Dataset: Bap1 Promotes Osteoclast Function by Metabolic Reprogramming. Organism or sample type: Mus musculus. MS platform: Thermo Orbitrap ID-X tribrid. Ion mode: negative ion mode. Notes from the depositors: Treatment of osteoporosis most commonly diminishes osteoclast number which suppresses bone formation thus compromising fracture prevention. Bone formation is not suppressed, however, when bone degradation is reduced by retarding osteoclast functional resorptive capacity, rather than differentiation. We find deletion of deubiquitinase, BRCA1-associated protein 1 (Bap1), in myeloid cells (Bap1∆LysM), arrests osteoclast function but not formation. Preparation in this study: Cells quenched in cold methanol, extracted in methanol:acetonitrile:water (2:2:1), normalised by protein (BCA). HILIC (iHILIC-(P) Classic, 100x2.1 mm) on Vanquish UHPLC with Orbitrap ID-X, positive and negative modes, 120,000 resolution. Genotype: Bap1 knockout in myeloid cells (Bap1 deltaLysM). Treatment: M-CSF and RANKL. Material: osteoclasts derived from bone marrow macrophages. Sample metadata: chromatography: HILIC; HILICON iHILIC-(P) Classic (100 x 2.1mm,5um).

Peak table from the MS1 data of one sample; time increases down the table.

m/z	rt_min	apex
125.024	5.72	4.5e3
157.087	5.72	4.3e3
130.041	5.72	3.8e3
87.003	5.72	3.7e3
202.079	5.72	2.6e3
671.153	5.75	3.5e4
449.109	5.75	2.5e4
250.039	5.75	1.3e4
91.040	5.75	1.1e4
82.030	5.75	6.4e3
172.958	5.75	6.1e3
96.960	5.75	5.6e3
205.160	5.75	5.1e3
120.057	5.75	5.0e3
173.082	5.75	4.8e3
157.050	5.75	4.2e3
132.030	5.75	4.2e3
242.176	5.75	4.2e3
221.155	5.75	3.9e3
164.035	5.75	3.7e3
169.098	5.75	3.7e3
139.051	5.75	3.4e3
171.139	5.75	2.7e3
165.067	5.75	2.2e3
130.051	5.78	2.9e4
445.981	5.78	2.2e4
649.195	5.78	1.5e4
90.010	5.78	8.4e3
269.212	5.78	6.5e3
253.218	5.78	5.8e3
293.045	5.78	5.8e3
608.280	5.78	5.5e3
324.105	5.78	5.3e3
150.056	5.78	5.3e3
218.067	5.78	5.2e3
236.106	5.78	4.8e3
138.031	5.78	3.8e3
185.082	5.78	3.6e3
68.996	5.78	3.1e3
134.895	5.81	3.9e4
155.002	5.81	3.2e4
116.035	5.81	2.0e4
114.936	5.81	1.2e4
99.926	5.81	1.1e4
136.892	5.81	1.0e4
117.929	5.81	8.3e3
187.098	5.81	6.1e3
173.003	5.81	5.6e3
297.244	5.81	3.0e3
175.061	5.81	2.4e3
168.028	5.84	4.0e4
431.092	5.84	2.5e4
386.240	5.84	1.8e4
307.075	5.84	1.5e4
245.971	5.84	1.4e4
257.078	5.84	1.2e4
328.059	5.84	1.1e4
271.061	5.84	1.0e4
144.067	5.84	4.7e3
357.134	5.84	3.1e3
186.114	5.84	1.7e3
188.056	5.86	2.9e4
272.089	5.86	2.3e4
653.136	5.86	2.0e4
315.081	5.86	2.0e4
613.163	5.86	1.7e4
608.198	5.86	1.1e4
613.156	5.86	8.9e3
153.532	5.86	7.4e3
288.066	5.86	6.0e3
457.280	5.86	5.7e3
183.971	5.86	5.3e3
76.520	5.86	5.0e3
76.519	5.86	3.7e3
133.052	5.86	2.4e3
153.031	5.86	1.9e3
123.902	5.89	3.0e4
88.042	5.89	2.6e4
146.051	5.89	2.1e4
568.218	5.89	1.2e4
153.036	5.89	9.1e3
299.097	5.89	7.2e3
275.089	5.89	5.3e3
305.019	5.89	4.3e3
103.999	5.89	2.5e3
103.004	5.89	2.2e3
146.576	5.89	2.1e3
665.289	5.92	3.1e4
147.043	5.92	2.0e4
408.185	5.92	1.9e4
131.059	5.92	1.7e4
563.181	5.92	1.4e4
563.176	5.92	1.4e4
694.252	5.92	1.4e4
277.116	5.92	1.1e4
125.001	5.92	6.5e3
644.271	5.92	5.8e3
89.038	5.92	5.3e3
86.025	5.92	5.2e3
267.073	5.92	4.1e3
97.029	5.92	2.6e3
101.036	5.92	2.6e3
104.026	5.92	2.2e3
152.996	5.95	4.3e4
112.052	5.95	4.2e4
316.117	5.95	3.5e4
261.132	5.95	2.4e4
316.040	5.95	2.0e4
299.102	5.95	1.8e4
181.027	5.95	1.6e4
130.065	5.95	1.2e4
241.072	5.95	1.1e4
93.046	5.95	1.0e4
381.109	5.95	9.8e3
130.066	5.95	8.3e3
239.082	5.95	8.0e3
411.167	5.95	7.9e3
151.018	5.95	7.4e3
660.255	5.95	6.7e3
152.044	5.95	6.6e3
633.082	5.95	6.1e3
644.263	5.95	5.6e3
231.062	5.95	5.0e3
167.011	5.95	5.0e3
145.014	5.95	4.8e3
283.114	5.95	4.4e3
146.037	5.95	3.8e3
341.149	5.95	2.6e3
141.031	5.95	2.3e3
365.116	5.98	3.3e4
89.024	5.98	3.2e4
78.959	5.98	1.9e4
226.049	5.98	1.7e4
171.005	5.98	1.5e4
323.029	5.98	1.4e4
302.101	5.98	1.3e4
292.073	5.98	1.2e4
633.090	5.98	8.9e3
166.039	5.98	7.9e3
381.111	5.98	7.6e3
228.065	5.98	5.9e3
274.105	5.98	5.8e3
428.110	5.98	5.8e3
88.043	5.98	4.6e3
118.041	5.98	4.1e3
136.052	5.98	3.5e3
525.269	5.98	3.4e3
142.041	5.98	2.4e3
485.286	5.98	2.4e3
282.252	5.98	2.2e3
126.020	5.98	1.9e3
558.328	6.01	1.7e4
80.965	6.01	1.7e4
261.073	6.01	9.2e3
243.063	6.01	8.3e3
132.868	6.01	6.6e3
134.865	6.01	5.8e3
104.035	6.01	3.7e3
110.036	6.01	3.0e3
99.045	6.01	3.0e3
222.008	6.01	2.4e3
149.046	6.01	1.8e3
558.321	6.04	9.8e3
245.087	6.04	8.5e3
403.555	6.04	7.3e3
808.125	6.04	6.0e3
178.018	6.04	5.7e3
243.099	6.04	1.8e3
247.094	6.07	2.9e4
568.305	6.07	5.0e3
191.997	6.07	4.4e3
141.020	6.07	2.4e3
324.051	6.07	2.4e3
114.020	6.10	1.5e4
115.004	6.10	1.4e4
389.134	6.10	1.3e4
167.997	6.10	8.7e3
568.313	6.10	4.3e3
793.163	6.10	4.2e3
185.057	6.10	2.9e3
409.233	6.10	2.2e3
343.117	6.10	2.2e3
203.067	6.10	2.2e3
712.131	6.10	2.1e3
175.038	6.10	2.0e3
154.051	6.10	1.7e3
154.012	6.12	1.8e4
287.050	6.12	1.2e4
793.178	6.12	3.7e3
101.072	6.12	3.5e3
99.009	6.12	3.5e3
712.143	6.12	2.8e3
402.167	6.12	2.5e3
169.986	6.12	1.8e3
540.057	6.15	3.7e4
795.145	6.15	2.9e4
795.131	6.15	2.6e4
808.176	6.15	1.7e4
73.568	6.15	1.5e4
132.034	6.15	1.4e4
145.065	6.15	1.3e4
110.985	6.15	1.1e4
808.163	6.15	1.0e4
73.568	6.15	8.4e3
132.037	6.15	6.5e3
145.066	6.15	5.9e3
541.054	6.15	5.3e3
145.067	6.15	4.3e3
73.567	6.15	4.1e3
343.125	6.15	3.2e3
625.346	6.15	2.5e3
787.121	6.15	2.1e3
698.084	6.15	1.8e3
280.050	6.18	3.7e4
273.038	6.18	2.4e4
113.036	6.18	1.4e4
167.044	6.18	1.3e4
272.054	6.18	1.3e4
146.028	6.18	1.0e4
160.061	6.18	7.4e3
146.059	6.18	6.2e3
175.025	6.18	6.2e3
401.130	6.18	6.0e3
249.985	6.18	5.0e3
196.073	6.18	4.8e3
300.081	6.18	3.6e3
173.009	6.18	3.4e3
248.024	6.18	2.7e3
73.679	6.18	2.5e3
224.023	6.18	1.9e3
144.057	6.18	1.6e3
131.054	6.18	1.2e3
474.148	6.21	2.7e4
121.041	6.21	2.3e4
96.970	6.21	2.2e4
304.115	6.21	1.8e4
532.132	6.21	7.0e3
487.180	6.21	6.3e3
217.083	6.21	5.7e3
384.115	6.21	4.4e3
112.043	6.21	3.7e3
377.085	6.21	3.4e3
144.078	6.21	3.4e3
153.067	6.21	2.3e3
122.036	6.21	2.0e3
539.285	6.24	3.9e4
539.281	6.24	3.6e4
130.087	6.24	2.0e4
365.134	6.24	1.5e4
166.029	6.24	1.3e4
474.144	6.24	1.2e4
540.284	6.24	8.0e3
215.067	6.24	3.8e3
94.979	6.24	2.7e3
179.055	6.24	2.7e3
229.044	6.24	1.9e3
97.066	6.24	1.3e3
74.025	6.27	4.1e4
96.977	6.27	1.2e4
168.043	6.30	1.2e4
250.039	6.30	9.0e3
304.044	6.30	5.5e3
362.032	6.30	4.7e3
192.988	6.30	2.0e3
172.063	6.30	1.8e3
111.045	6.30	1.6e3
94.013	6.30	1.6e3
513.120	6.30	1.5e3
78.959	6.33	4.1e4
76.970	6.33	2.0e4
242.080	6.33	1.6e4
116.072	6.33	1.5e4
125.900	6.33	1.4e4
154.947	6.33	1.1e4
95.962	6.33	7.1e3
122.985	6.33	6.9e3
166.014	6.33	6.4e3
228.064	6.33	5.8e3
104.035	6.33	5.3e3
193.035	6.33	4.4e3
170.997	6.33	3.8e3
391.147	6.33	3.0e3
218.035	6.33	3.0e3
665.148	6.33	3.0e3
132.057	6.33	2.6e3
245.093	6.33	2.6e3
140.035	6.33	2.5e3
403.196	6.33	2.4e3
152.012	6.33	2.2e3
149.047	6.33	2.1e3
133.052	6.33	2.1e3
177.040	6.33	2.0e3
199.097	6.33	2.0e3
148.061	6.33	2.0e3
99.008	6.33	1.9e3
238.108	6.33	1.8e3
157.052	6.33	1.8e3
228.205	6.33	1.8e3
245.033	6.33	1.7e3
173.045	6.33	1.5e3
169.062	6.33	1.4e3
306.050	6.36	1.9e4
99.020	6.36	1.8e4
343.091	6.36	1.6e4
96.977	6.36	1.2e4
80.965	6.36	1.2e4
323.041	6.36	1.1e4
506.097	6.36	1.1e4
495.044	6.36	1.0e4
225.065	6.36	9.8e3
323.020	6.36	9.6e3
194.906	6.36	9.5e3
82.041	6.36	7.8e3
229.083	6.36	6.0e3
323.044	6.36	5.9e3
207.015	6.36	5.6e3
264.109	6.36	5.4e3
156.946	6.36	4.3e3
141.021	6.36	3.6e3
233.078	6.36	3.3e3
80.758	6.36	3.2e3
101.061	6.36	2.7e3
456.067	6.36	2.7e3
156.030	6.36	2.7e3
126.056	6.36	2.6e3
528.079	6.36	2.4e3
257.240	6.36	2.4e3
214.833	6.36	2.3e3
88.988	6.36	2.1e3
111.009	6.36	1.9e3
120.045	6.36	1.9e3
153.030	6.36	1.8e3
172.098	6.36	1.7e3
112.004	6.36	1.6e3
140.072	6.36	1.4e3
423.030	6.36	1.4e3
290.099	6.36	1.2e3
145.041	6.36	1.2e3
112.052	6.39	3.1e4
647.067	6.39	2.6e4
130.087	6.39	2.4e4
647.061	6.39	2.0e4
87.009	6.39	1.5e4
345.010	6.39	1.3e4
129.019	6.39	1.2e4
321.130	6.39	1.0e4
324.026	6.39	9.6e3
506.093	6.39	9.5e3
401.006	6.39	7.9e3
211.001	6.39	7.9e3
251.079	6.39	7.5e3
174.957	6.39	6.5e3
269.089	6.39	6.1e3
216.981	6.39	5.2e3
68.014	6.39	4.5e3
352.070	6.39	3.9e3
270.813	6.39	3.5e3
161.011	6.39	3.4e3
80.757	6.39	3.0e3
280.023	6.39	2.6e3
279.030	6.39	2.4e3
296.045	6.39	2.4e3
154.087	6.39	2.3e3
151.051	6.39	2.3e3
122.036	6.39	2.0e3
135.971	6.39	1.9e3
195.906	6.39	1.9e3
252.073	6.39	1.8e3
132.020	6.39	1.8e3
156.041	6.39	1.7e3
213.150	6.39	1.5e3
166.051	6.39	1.3e3
170.046	6.39	1.2e3
89.025	6.42	3.7e4
101.024	6.42	2.6e4
155.002	6.42	2.1e4
126.905	6.42	1.3e4
144.975	6.42	8.2e3
307.080	6.42	6.4e3
493.027	6.42	6.2e3
251.004	6.42	6.0e3
119.025	6.42	5.2e3
125.036	6.42	3.6e3
146.025	6.42	3.5e3
179.056	6.42	3.4e3
93.019	6.42	3.3e3
155.046	6.42	3.2e3
198.954	6.42	2.9e3
167.002	6.42	2.8e3
448.043	6.42	2.2e3
103.004	6.42	2.2e3
248.973	6.42	2.2e3
87.004	6.42	2.1e3
99.009	6.42	1.8e3
107.934	6.42	1.8e3
174.986	6.42	1.7e3
163.061	6.42	1.6e3
136.863	6.42	1.6e3
184.061	6.42	1.5e3
199.134	6.42	1.5e3
